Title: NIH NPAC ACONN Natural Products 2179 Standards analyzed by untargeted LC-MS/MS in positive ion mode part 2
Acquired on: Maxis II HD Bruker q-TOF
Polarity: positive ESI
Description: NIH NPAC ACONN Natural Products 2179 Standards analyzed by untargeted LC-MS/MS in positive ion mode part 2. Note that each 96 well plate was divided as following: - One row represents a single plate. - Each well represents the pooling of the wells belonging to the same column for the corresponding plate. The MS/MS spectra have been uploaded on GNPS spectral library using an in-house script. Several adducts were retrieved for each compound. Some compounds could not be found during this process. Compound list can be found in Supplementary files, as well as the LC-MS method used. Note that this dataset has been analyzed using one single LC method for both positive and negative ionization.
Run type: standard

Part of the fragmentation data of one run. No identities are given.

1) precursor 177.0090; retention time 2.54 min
76.9939 : 3; 77.9880 : 6; 86.0027 : 30; 86.9970 : 17; 88.0018 : 10; 91.0543 : 4; 95.0080 : 100; 96.0081 : 32; 96.9989 : 8; 99.9950 : 4; 104.0145 : 53; 105.0128 : 23; 107.0014 : 5; 107.9939 : 4; 108.9953 : 10; 116.0063 : 13; 117.0039 : 17; 118.0006 : 7; 125.0130 : 8; 126.0097 : 9; 127.0074 : 3; 129.0087 : 3; 146.0082 : 9; 147.0073 : 7; 156.9808 : 4; 170.9605 : 2; 174.9870 : 4

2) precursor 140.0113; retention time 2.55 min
76.9640 : 22; 78.9974 : 28; 79.0179 : 27; 80.9928 : 33; 81.0178 : 30; 89.9943 : 29; 97.0075 : 86; 98.9992 : 100; 101.9953 : 37; 108.9714 : 20; 108.9897 : 35; 110.0187 : 20; 111.9757 : 22; 114.0598 : 26; 124.9678 : 25; 126.9774 : 23; 129.9650 : 21; 135.0311 : 23; 135.9535 : 15

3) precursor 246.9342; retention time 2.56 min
80.9888 : 3; 81.0711 : 4; 88.9102 : 3; 90.9035 : 26; 99.0033 : 12; 108.9134 : 4; 110.9123 : 4; 120.9779 : 2; 123.0068 : 3; 125.0013 : 12; 125.9738 : 12; 126.9783 : 3; 133.0619 : 2; 140.9972 : 22; 141.9903 : 2; 143.0122 : 45; 143.9622 : 5; 143.9839 : 41; 146.9302 : 3; 148.1116 : 3; 153.8945 : 51; 157.0121 : 5; 157.0978 : 6; 159.0080 : 84; 160.0113 : 4; 161.9941 : 5; 168.9187 : 34; 168.9910 : 15; 171.9054 : 70; 172.9097 : 3; 173.8998 : 2; 186.8876 : 4; 186.9298 : 100; 187.0028 : 56; 189.9143 : 19; 204.9414 : 2

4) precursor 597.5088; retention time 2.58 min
79.0216 : 11; 95.0117 : 8; 134.9806 : 5; 136.9742 : 15; 153.9877 : 9; 154.9846 : 14; 155.9357 : 12; 170.9596 : 11; 172.9978 : 9; 186.9928 : 6; 204.9733 : 8; 247.9260 : 6; 258.9642 : 8; 321.9314 : 16; 339.6958 : 6; 342.9058 : 7; 395.1961 : 6; 395.4843 : 11; 411.9491 : 6; 413.9171 : 8; 433.9493 : 7; 442.4913 : 10; 442.8772 : 8; 451.4906 : 7; 472.4940 : 6; 498.4693 : 10; 498.7159 : 7; 507.4969 : 37; 519.4924 : 15; 519.9930 : 14; 528.5007 : 100; 528.9935 : 28; 530.4955 : 6; 537.4982 : 23; 545.9561 : 10; 566.9708 : 13

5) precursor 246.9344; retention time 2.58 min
90.9022 : 24; 97.0063 : 3; 108.9114 : 10; 109.9783 : 9; 117.9190 : 3; 120.0307 : 3; 125.0012 : 33; 126.9213 : 5; 140.9968 : 13; 142.9687 : 5; 143.0103 : 54; 143.9846 : 29; 144.9343 : 5; 148.9798 : 3; 153.8939 : 42; 155.8942 : 3; 157.0088 : 7; 159.0081 : 100; 168.9178 : 43; 168.9916 : 22; 171.8827 : 6; 171.9057 : 51; 171.9812 : 7; 172.0211 : 3; 173.8948 : 4; 177.0210 : 4; 185.0032 : 3; 186.9277 : 80; 187.0029 : 83; 187.9277 : 4; 188.0149 : 3; 188.9273 : 5; 189.9184 : 29; 191.9107 : 4; 194.9221 : 3; 204.9386 : 11

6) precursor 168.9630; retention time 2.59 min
78.0115 : 18; 80.0062 : 11; 86.0016 : 14; 87.0232 : 18; 88.0073 : 20; 90.9033 : 23; 91.9870 : 30; 96.0617 : 10; 99.0036 : 30; 100.0004 : 21; 100.0808 : 20; 100.9426 : 16; 101.0015 : 84; 101.9986 : 53; 102.9976 : 94; 108.0173 : 54; 108.9126 : 30; 109.0151 : 76; 110.0102 : 100; 112.0031 : 17; 122.9784 : 11; 125.9735 : 8; 126.9214 : 15; 131.0068 : 18; 134.9432 : 14; 135.9254 : 10; 138.9937 : 37; 139.0228 : 17; 140.9827 : 11; 142.9802 : 13; 143.9304 : 12; 143.9855 : 16; 144.9342 : 7; 153.8960 : 68; 159.0143 : 47; 160.0088 : 8

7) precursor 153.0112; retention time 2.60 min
74.9310 : 9; 74.9838 : 10; 78.9964 : 59; 88.9907 : 10; 90.9791 : 21; 92.0110 : 24; 92.9425 : 9; 97.0078 : 100; 104.9963 : 24; 105.9233 : 10; 106.9915 : 5; 108.9604 : 6; 108.9904 : 7; 110.0249 : 36; 115.0160 : 6; 118.9570 : 8; 122.9685 : 7; 123.0079 : 7; 123.9772 : 9; 123.9954 : 13; 126.9968 : 20; 140.9534 : 6; 140.9754 : 15; 141.0175 : 17; 141.9875 : 30; 143.9665 : 9

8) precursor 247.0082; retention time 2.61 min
90.9047 : 20; 108.9164 : 4; 109.9768 : 4; 117.9132 : 2; 118.9733 : 3; 124.0876 : 4; 125.0053 : 18; 125.9700 : 4; 126.9253 : 10; 138.9179 : 3; 140.9977 : 14; 142.9818 : 2; 143.0121 : 50; 143.9832 : 37; 144.9847 : 3; 153.8935 : 31; 157.0154 : 2; 158.9582 : 2; 159.0076 : 100; 168.9183 : 20; 168.9928 : 29; 169.9817 : 3; 171.9050 : 37; 171.9790 : 4; 183.0385 : 3; 186.9276 : 75; 187.0017 : 59; 187.9936 : 2; 189.9132 : 15; 194.9921 : 2; 197.1026 : 3; 203.0119 : 3; 204.9397 : 13; 247.0056 : 5

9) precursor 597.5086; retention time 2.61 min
105.0314 : 3; 136.9765 : 7; 154.9898 : 8; 170.9580 : 4; 172.9891 : 4; 186.9925 : 6; 191.0076 : 5; 247.9316 : 8; 261.0347 : 3; 281.0348 : 3; 306.2451 : 3; 321.9174 : 5; 379.8618 : 3; 442.4896 : 5; 445.9649 : 3; 451.4924 : 10; 451.9506 : 4; 461.4945 : 4; 472.4958 : 5; 481.4809 : 3; 499.0024 : 6; 507.5016 : 6; 519.4929 : 16; 520.2237 : 5; 523.8130 : 3; 523.8486 : 4; 528.4032 : 3; 528.4944 : 100; 529.0031 : 12; 529.5084 : 6; 530.9899 : 3; 532.3887 : 4; 537.4935 : 9; 545.9482 : 3; 545.9888 : 3; 565.9653 : 12

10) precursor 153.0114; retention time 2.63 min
72.9377 : 27; 74.9295 : 29; 78.9956 : 37; 96.9658 : 16; 97.0055 : 100; 104.9261 : 8; 104.9949 : 14; 106.9729 : 11; 107.9089 : 12; 108.9875 : 4; 109.0119 : 10; 110.0207 : 17; 118.0158 : 11; 122.9665 : 13; 123.9267 : 10; 125.0021 : 7; 127.0025 : 9; 137.9209 : 7; 139.0056 : 11; 140.9782 : 47; 141.0123 : 41; 141.9872 : 10; 150.9583 : 9

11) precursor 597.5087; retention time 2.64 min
95.0103 : 5; 135.0464 : 4; 136.9696 : 9; 152.9436 : 6; 154.9880 : 26; 172.9984 : 8; 175.9887 : 12; 186.9924 : 9; 188.9686 : 5; 214.9874 : 6; 230.1132 : 5; 241.9344 : 5; 247.9316 : 13; 300.9350 : 5; 305.1288 : 5; 331.9752 : 6; 404.4853 : 5; 433.4929 : 9; 451.0568 : 5; 451.5037 : 22; 453.9559 : 4; 472.5002 : 9; 486.8406 : 6; 494.9313 : 5; 498.4926 : 12; 519.1359 : 8; 519.4944 : 55; 520.0025 : 8; 521.5007 : 4; 528.4993 : 100; 529.0027 : 40; 529.4927 : 6; 537.5008 : 17; 538.0140 : 5; 545.9597 : 6; 565.9537 : 12

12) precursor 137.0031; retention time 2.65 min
74.9750 : 3; 76.9985 : 8; 77.9888 : 13; 78.9941 : 7; 79.0215 : 3; 81.9966 : 3; 84.0452 : 3; 86.0033 : 31; 86.9932 : 93; 87.9320 : 3; 87.9757 : 4; 87.9991 : 15; 91.9857 : 3; 93.9095 : 3; 94.9612 : 2; 95.0086 : 100; 95.9981 : 51; 96.9979 : 5; 100.0030 : 4; 101.9971 : 4; 104.0141 : 49; 105.0143 : 3; 106.0054 : 3; 108.9798 : 3; 116.0103 : 5; 125.0085 : 5

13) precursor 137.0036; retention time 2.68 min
70.9606 : 3; 73.0142 : 2; 76.9982 : 10; 77.9867 : 21; 78.9827 : 7; 86.0041 : 11; 86.9640 : 2; 86.9929 : 57; 87.0796 : 2; 87.9291 : 5; 87.9957 : 7; 90.9468 : 3; 90.9893 : 2; 95.0092 : 100; 95.0978 : 2; 95.9989 : 56; 97.0030 : 11; 104.0148 : 48; 105.0023 : 3; 105.0144 : 4; 106.9958 : 2; 108.0096 : 3; 113.0167 : 2; 116.0039 : 7; 118.9902 : 3; 125.0111 : 4

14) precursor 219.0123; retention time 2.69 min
78.9978 : 5; 79.0215 : 8; 91.0408 : 3; 98.8892 : 3; 98.9978 : 5; 125.9772 : 5; 134.9592 : 7; 135.0277 : 2; 140.9975 : 12; 142.9613 : 2; 143.9834 : 36; 145.9769 : 2; 152.9676 : 6; 158.9609 : 3; 159.0074 : 100; 162.9901 : 3; 175.0982 : 2; 177.0176 : 2; 196.9518 : 3; 200.9984 : 5

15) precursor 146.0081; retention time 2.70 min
71.0502 : 5; 71.9268 : 13; 71.9546 : 6; 77.9864 : 17; 86.0018 : 39; 86.9931 : 58; 87.9031 : 6; 88.9132 : 6; 88.9622 : 5; 90.9444 : 7; 91.9491 : 9; 95.0090 : 100; 95.9989 : 83; 96.1190 : 3; 104.0143 : 68; 107.9495 : 3; 108.0094 : 10; 116.0090 : 16; 118.9245 : 11; 123.9453 : 6; 124.9349 : 5; 125.0079 : 16; 125.9633 : 6; 126.9724 : 13; 128.9488 : 5; 129.9428 : 6; 134.9213 : 19; 135.9207 : 6; 136.9173 : 14; 136.9391 : 15; 137.9257 : 6

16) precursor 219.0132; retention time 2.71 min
88.9923 : 3; 97.0085 : 8; 99.0050 : 4; 120.0610 : 2; 125.9717 : 8; 126.9909 : 3; 134.9303 : 3; 134.9597 : 6; 140.9961 : 12; 141.9861 : 5; 143.9634 : 2; 143.9850 : 32; 145.9855 : 3; 152.9681 : 10; 158.9562 : 5; 159.0075 : 100; 160.0791 : 3; 161.9909 : 2; 163.9783 : 2; 170.9414 : 3; 194.9914 : 2; 219.0099 : 11

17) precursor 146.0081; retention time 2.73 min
70.9570 : 4; 72.9367 : 15; 76.9973 : 12; 77.0579 : 5; 77.9877 : 5; 86.0033 : 38; 86.9916 : 53; 87.9978 : 10; 89.9019 : 4; 89.9686 : 5; 90.9124 : 7; 90.9490 : 8; 95.0085 : 100; 95.9568 : 7; 95.9987 : 88; 98.9840 : 6; 102.9450 : 6; 104.0159 : 64; 107.9660 : 6; 107.9913 : 9; 108.9569 : 5; 110.9949 : 6; 116.9976 : 10; 118.9250 : 6; 125.0120 : 25; 126.9682 : 3; 134.9165 : 16; 136.9167 : 5

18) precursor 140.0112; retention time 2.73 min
78.9930 : 49; 80.9914 : 27; 81.0081 : 28; 86.0035 : 28; 89.0452 : 47; 92.9959 : 51; 98.9859 : 31; 99.0031 : 100; 116.9653 : 28; 117.0107 : 20; 118.9933 : 29; 124.9651 : 28; 126.9988 : 42; 134.9606 : 19

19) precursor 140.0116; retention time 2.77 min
75.9465 : 23; 80.9910 : 21; 82.9951 : 24; 97.0083 : 100; 99.0070 : 54; 103.9729 : 20; 106.0116 : 31; 106.9555 : 28; 110.0148 : 37; 110.9863 : 21; 111.0030 : 30; 116.9894 : 24; 118.0201 : 26; 122.9650 : 27; 122.9916 : 30; 123.9723 : 27; 124.9670 : 20

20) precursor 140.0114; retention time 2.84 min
97.0055 : 31; 97.9934 : 47; 99.0033 : 100; 108.9675 : 24; 117.0716 : 38; 123.9801 : 26; 124.9972 : 38

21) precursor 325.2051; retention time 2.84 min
71.0476 : 25; 81.0736 : 18; 95.0885 : 26; 105.0696 : 40; 107.0873 : 41; 109.0997 : 17; 111.0779 : 18; 119.0975 : 17; 121.1021 : 19; 123.1146 : 38; 133.1054 : 26; 135.0810 : 100; 143.0129 : 24; 143.0835 : 22; 145.1005 : 70; 147.1178 : 23; 149.0965 : 46; 159.1186 : 39; 163.1133 : 62; 168.9162 : 26; 175.1494 : 16; 177.0947 : 19; 181.0856 : 17; 186.9292 : 53; 187.1501 : 24; 188.1589 : 20; 191.1060 : 28; 201.1642 : 36; 205.1567 : 62; 219.1764 : 22; 229.1565 : 18; 230.1678 : 17; 246.9288 : 34; 246.9919 : 20; 247.1690 : 62; 265.1779 : 89

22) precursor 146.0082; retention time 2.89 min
71.9280 : 15; 73.9343 : 9; 76.9915 : 14; 77.9836 : 19; 86.0048 : 68; 86.9886 : 49; 90.8898 : 4; 90.9332 : 12; 90.9476 : 12; 92.0976 : 16; 93.9582 : 16; 95.0110 : 100; 95.1196 : 6; 95.9981 : 79; 99.0044 : 17; 103.9515 : 19; 104.0151 : 96; 105.9394 : 13; 108.9170 : 12; 108.9647 : 21; 116.9105 : 20; 118.9033 : 12; 118.9219 : 16; 120.9246 : 8; 123.9681 : 9; 134.9218 : 40; 135.9212 : 15; 136.9316 : 16; 136.9617 : 10

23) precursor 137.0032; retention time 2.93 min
71.9687 : 4; 76.9971 : 2; 77.9890 : 19; 78.0110 : 3; 78.9918 : 6; 79.0071 : 3; 80.0112 : 3; 85.9840 : 3; 86.0034 : 22; 86.0516 : 3; 86.0820 : 3; 86.9928 : 94; 87.1193 : 3; 87.9971 : 9; 95.0083 : 95; 95.0904 : 2; 95.9989 : 100; 96.0822 : 2; 96.9977 : 5; 104.0147 : 63; 105.0182 : 3; 105.9421 : 2; 113.0179 : 2; 116.0066 : 11; 120.9416 : 4; 125.0125 : 3; 125.9856 : 3

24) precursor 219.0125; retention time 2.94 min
78.9945 : 4; 79.0144 : 3; 80.9913 : 3; 90.9879 : 3; 91.0519 : 4; 99.0028 : 2; 105.9655 : 4; 107.9619 : 2; 108.9897 : 3; 114.9687 : 3; 118.9907 : 3; 119.0727 : 3; 120.9846 : 3; 122.9863 : 8; 129.0249 : 3; 134.9551 : 4; 140.9969 : 20; 142.9696 : 3; 143.9837 : 38; 145.9432 : 2; 145.9803 : 3; 146.9590 : 2; 152.9739 : 5; 159.0080 : 100; 160.0119 : 4; 161.9943 : 3; 168.9500 : 2; 176.9811 : 3; 201.0008 : 2; 219.0164 : 9

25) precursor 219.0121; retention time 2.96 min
72.9358 : 5; 77.0368 : 3; 78.9764 : 5; 87.9723 : 3; 90.9494 : 4; 97.0077 : 5; 99.0041 : 24; 108.9900 : 4; 122.0718 : 3; 125.9712 : 3; 127.0551 : 3; 130.0723 : 4; 132.9605 : 3; 134.9573 : 12; 135.9580 : 4; 135.9799 : 3; 136.9692 : 3; 138.9529 : 4; 140.8863 : 2; 140.9986 : 14; 142.9740 : 4; 143.9615 : 4; 143.9851 : 68; 152.9681 : 4; 158.1044 : 4; 159.0069 : 100; 161.9909 : 2; 170.9988 : 2; 178.0187 : 2; 180.8887 : 2; 200.9711 : 4; 200.9929 : 6; 219.0101 : 27

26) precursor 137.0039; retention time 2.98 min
69.9791 : 4; 76.9980 : 11; 77.9863 : 38; 86.0017 : 41; 86.0252 : 3; 86.0958 : 2; 86.9925 : 92; 87.8778 : 3; 87.9271 : 2; 87.9920 : 5; 89.0140 : 3; 90.0023 : 3; 94.8844 : 2; 94.9496 : 2; 94.9702 : 3; 95.0092 : 100; 95.0735 : 3; 95.9987 : 72; 96.9847 : 4; 97.0045 : 11; 99.0067 : 3; 102.9516 : 3; 104.0139 : 43; 108.0073 : 6; 109.0062 : 3; 116.0057 : 3; 116.9731 : 3; 120.9623 : 3

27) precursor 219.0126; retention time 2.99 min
79.0240 : 2; 88.9935 : 4; 97.0104 : 6; 99.0042 : 10; 105.0433 : 3; 107.0877 : 3; 111.0027 : 4; 120.0818 : 3; 120.9477 : 5; 122.9881 : 5; 125.9729 : 5; 133.9129 : 3; 134.9564 : 5; 135.0275 : 3; 140.9969 : 6; 142.9847 : 2; 143.0796 : 3; 143.9294 : 4; 143.9840 : 42; 145.9642 : 3; 146.1065 : 4; 152.0204 : 4; 152.9630 : 7; 159.0083 : 100; 160.0123 : 4; 170.9987 : 3; 176.9734 : 2; 178.9104 : 2; 182.0324 : 4; 196.9585 : 2; 200.9967 : 5; 203.9881 : 7; 219.0108 : 14

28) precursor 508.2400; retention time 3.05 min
93.0727 : 6; 97.0352 : 4; 105.0711 : 6; 109.1024 : 6; 110.9759 : 5; 116.9883 : 4; 119.0878 : 4; 121.1008 : 3; 128.9855 : 9; 137.0284 : 3; 159.0011 : 11; 165.0123 : 6; 177.0031 : 6; 182.9918 : 3; 185.0379 : 9; 189.0073 : 16; 189.1673 : 4; 201.1681 : 3; 231.0148 : 12; 233.0144 : 4; 237.0323 : 6; 249.0293 : 36; 267.0393 : 7; 291.0349 : 14; 357.1518 : 4; 403.7090 : 12; 417.3884 : 5; 421.2514 : 4; 430.2625 : 4; 469.1842 : 4; 469.2308 : 100; 469.4738 : 7; 469.6517 : 5; 469.7297 : 58; 470.7293 : 8; 478.2285 : 3

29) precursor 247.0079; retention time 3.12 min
90.9039 : 21; 101.0106 : 3; 107.0019 : 4; 108.9135 : 6; 109.9745 : 3; 118.8882 : 3; 118.9130 : 5; 124.0867 : 5; 125.0026 : 17; 126.0099 : 3; 126.9328 : 4; 140.9977 : 35; 143.0126 : 52; 143.0880 : 4; 143.9829 : 36; 147.0767 : 2; 152.8927 : 6; 153.0123 : 4; 153.8744 : 5; 153.8951 : 47; 154.8957 : 2; 155.9998 : 3; 159.0076 : 89; 165.1173 : 4; 165.9373 : 3; 168.9188 : 42; 168.9915 : 25; 171.9034 : 61; 173.9005 : 2; 176.9704 : 4; 186.9288 : 100; 187.0024 : 93; 189.9178 : 9; 191.9042 : 2; 195.0867 : 3; 204.9418 : 7

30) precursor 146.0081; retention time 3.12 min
70.9563 : 17; 72.9362 : 16; 86.0040 : 26; 86.9922 : 33; 87.9285 : 5; 87.9990 : 7; 88.9148 : 5; 89.9348 : 2; 90.9477 : 8; 95.0100 : 100; 96.0004 : 46; 99.1201 : 3; 102.9292 : 3; 104.0119 : 23; 107.0037 : 7; 108.0040 : 5; 116.0059 : 26; 116.0650 : 6; 116.9067 : 2; 124.9912 : 6; 134.9222 : 14; 135.9251 : 10; 136.9203 : 3; 138.9757 : 3

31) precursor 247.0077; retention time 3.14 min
87.9086 : 10; 90.9025 : 21; 90.9617 : 5; 91.0555 : 5; 92.8997 : 10; 98.9861 : 6; 99.0039 : 9; 108.9139 : 19; 109.9842 : 6; 121.0704 : 6; 123.9269 : 5; 125.0020 : 47; 125.9690 : 9; 126.9258 : 10; 131.0862 : 5; 140.9959 : 58; 143.0110 : 36; 143.9822 : 47; 153.8945 : 53; 159.0077 : 100; 166.0310 : 5; 168.9178 : 86; 168.9917 : 37; 171.0033 : 6; 171.9049 : 66; 171.9732 : 5; 172.8955 : 5; 173.9020 : 8; 186.9279 : 88; 186.9675 : 7; 187.0027 : 82; 187.9330 : 11; 189.9151 : 20; 192.9875 : 6; 204.9387 : 8; 213.0786 : 6

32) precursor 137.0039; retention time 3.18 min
70.9741 : 2; 72.9651 : 3; 73.9773 : 3; 76.9977 : 2; 77.9870 : 26; 78.9912 : 4; 81.9936 : 3; 86.0031 : 23; 86.9922 : 65; 87.9984 : 9; 89.9755 : 2; 94.9821 : 5; 95.0096 : 100; 95.0329 : 2; 95.9993 : 94; 96.0255 : 3; 97.0082 : 4; 99.9728 : 3; 100.9410 : 3; 103.9847 : 3; 104.0145 : 38; 105.0039 : 2; 108.0119 : 2; 116.0069 : 7; 120.9642 : 2; 124.9425 : 2

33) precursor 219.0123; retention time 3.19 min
71.9405 : 4; 78.9954 : 4; 79.0228 : 7; 89.9370 : 4; 92.0542 : 5; 99.0046 : 21; 106.0101 : 6; 107.9647 : 5; 108.9962 : 6; 117.0042 : 5; 119.0013 : 5; 119.9333 : 4; 119.9982 : 3; 125.9698 : 3; 134.0123 : 4; 134.9597 : 10; 140.9966 : 11; 142.0408 : 3; 143.9836 : 47; 153.9303 : 5; 156.9674 : 5; 158.9493 : 5; 158.9787 : 5; 159.0082 : 100; 159.9602 : 5; 161.9940 : 3; 168.9604 : 4; 171.0152 : 3; 172.9525 : 3; 177.0230 : 6; 178.9460 : 5; 183.0318 : 5; 200.9983 : 3; 219.0126 : 35

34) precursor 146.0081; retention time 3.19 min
70.9592 : 13; 72.9385 : 24; 77.9867 : 29; 86.0024 : 55; 86.9901 : 32; 87.9264 : 7; 90.9476 : 6; 92.8599 : 9; 95.0091 : 100; 95.0840 : 7; 95.9960 : 69; 104.0178 : 60; 105.0035 : 7; 106.9406 : 12; 107.9863 : 29; 108.9588 : 41; 109.9620 : 13; 114.9702 : 10; 116.9077 : 10; 116.9964 : 11; 118.0796 : 10; 125.0092 : 23; 125.9611 : 10; 132.9216 : 6; 133.9488 : 7

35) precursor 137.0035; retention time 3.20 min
72.9909 : 3; 73.9788 : 4; 77.9873 : 24; 78.0081 : 2; 80.0132 : 2; 86.0026 : 41; 86.0233 : 3; 86.9925 : 43; 89.9237 : 3; 94.9792 : 6; 95.0096 : 100; 95.9991 : 48; 97.0016 : 12; 99.0050 : 4; 101.9994 : 3; 103.9839 : 6; 104.0142 : 57; 104.9871 : 2; 106.9277 : 3; 107.0004 : 2; 109.0044 : 3; 116.0085 : 16; 116.9939 : 3; 125.0067 : 8

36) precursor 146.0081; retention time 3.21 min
69.9336 : 4; 72.9374 : 17; 76.9994 : 13; 77.9890 : 9; 79.0235 : 7; 85.9842 : 6; 86.0015 : 14; 86.9913 : 21; 90.9481 : 8; 91.0525 : 7; 95.0100 : 100; 95.9998 : 28; 104.0147 : 17; 105.0142 : 8; 108.0108 : 5; 116.0051 : 5; 116.9081 : 3; 118.0017 : 7; 125.0096 : 6

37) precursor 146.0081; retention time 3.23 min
70.9187 : 6; 70.9476 : 9; 72.9438 : 10; 76.9980 : 7; 77.9882 : 20; 78.0129 : 9; 78.9802 : 14; 86.0031 : 67; 86.9956 : 29; 87.9940 : 8; 88.9654 : 6; 89.9412 : 6; 94.9471 : 12; 95.0087 : 100; 95.8592 : 4; 95.9978 : 39; 98.9647 : 10; 99.0059 : 10; 104.0161 : 59; 116.0050 : 34; 116.9942 : 11; 123.9618 : 5; 124.9409 : 11; 124.9977 : 8; 125.1219 : 4; 125.9602 : 6; 134.8942 : 9; 135.9358 : 6

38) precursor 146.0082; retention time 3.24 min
71.9263 : 4; 72.9353 : 4; 76.9975 : 5; 77.9871 : 5; 86.0037 : 4; 86.1196 : 6; 86.9922 : 27; 90.9480 : 3; 95.0095 : 100; 95.9989 : 35; 96.9884 : 4; 100.9372 : 4; 104.0163 : 16; 108.9945 : 4; 118.9957 : 4; 123.9676 : 3; 125.0037 : 2; 131.0835 : 3; 132.9265 : 5; 133.9438 : 3; 134.9187 : 3

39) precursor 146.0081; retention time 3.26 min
69.9467 : 4; 69.9866 : 6; 72.9356 : 5; 77.0014 : 7; 77.9860 : 3; 86.0040 : 16; 86.9945 : 8; 87.9976 : 8; 88.1000 : 4; 95.0083 : 100; 96.0002 : 25; 96.0278 : 2; 104.0168 : 17; 106.9278 : 5; 108.9568 : 6; 116.0013 : 4; 116.9935 : 6; 118.9941 : 7; 120.9388 : 3; 125.0125 : 12; 134.9518 : 4

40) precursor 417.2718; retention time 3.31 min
79.0198 : 77; 83.0843 : 16; 107.0862 : 34; 109.1034 : 41; 119.0848 : 49; 121.1045 : 26; 123.1184 : 20; 133.1021 : 24; 135.0797 : 42; 137.1346 : 15; 145.0824 : 15; 147.1171 : 33; 149.0925 : 24; 149.1352 : 13; 151.1103 : 15; 155.0869 : 12; 159.1179 : 43; 161.0990 : 12; 161.1363 : 22; 171.1235 : 15; 172.1241 : 25; 177.1649 : 50; 178.1693 : 13; 187.1493 : 90; 189.1557 : 13; 199.1531 : 18; 201.1664 : 30; 205.1567 : 100; 243.2107 : 17; 244.2141 : 13; 275.1298 : 14; 285.2238 : 80; 286.2295 : 12; 303.2334 : 29; 304.2350 : 23; 321.2419 : 28
